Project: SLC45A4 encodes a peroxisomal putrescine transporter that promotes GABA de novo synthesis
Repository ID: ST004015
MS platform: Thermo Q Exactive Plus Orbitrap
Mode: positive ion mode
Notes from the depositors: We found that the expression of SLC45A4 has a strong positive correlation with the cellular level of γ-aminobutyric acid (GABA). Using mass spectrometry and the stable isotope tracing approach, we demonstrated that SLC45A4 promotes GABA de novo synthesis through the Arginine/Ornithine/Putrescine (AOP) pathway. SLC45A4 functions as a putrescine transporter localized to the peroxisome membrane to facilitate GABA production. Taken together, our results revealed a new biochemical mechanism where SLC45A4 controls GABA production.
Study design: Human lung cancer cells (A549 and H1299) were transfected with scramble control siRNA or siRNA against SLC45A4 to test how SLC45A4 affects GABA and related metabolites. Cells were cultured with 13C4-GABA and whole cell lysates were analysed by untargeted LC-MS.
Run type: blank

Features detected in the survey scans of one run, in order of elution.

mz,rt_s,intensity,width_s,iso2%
180.138,128,3.9e4,11,-
401.206,128,8.7e4,28,-
167.964,128,5.4e4,15,-
331.209,128,4.5e4,16,-
259.074,128,4.0e4,8,-
141.102,128,3.6e4,5,-
158.117,128,3.6e4,5,-
252.144,128,3.4e4,2,-
291.252,128,5.0e4,8,-
207.043,128,4.2e4,8,-
165.091,128,3.6e4,3,-
309.227,129,6.7e4,25,-
532.160,129,4.4e4,4,-
331.002,129,3.9e4,4,-
243.054,129,3.8e4,1,-
111.056,129,3.6e4,2,-
247.968,129,9.9e4,19,-
165.965,129,7.6e4,24,-
243.083,129,4.2e4,12,-
166.048,129,6.6e4,5,-
301.141,129,5.0e4,19,-
84.081,129,4.6e4,14,-
373.175,129,4.2e4,8,-
264.180,129,4.2e4,11,-
270.279,129,3.2e4,5,-
249.967,130,6.6e4,20,-
164.078,130,5.9e4,18,-
245.971,130,1.6e5,22,-
258.170,130,4.5e4,11,-
138.968,130,3.4e4,3,-
444.379,131,9.3e4,26,-
281.952,131,5.0e4,24,-
309.282,131,4.4e4,13,-
228.159,131,3.9e4,3,-
242.023,131,3.2e4,5,-
286.948,131,6.4e4,17,-
248.070,131,3.6e4,2,-
125.107,132,8.1e4,56,-
268.999,132,6.5e4,41,-
267.171,132,4.8e4,18,-
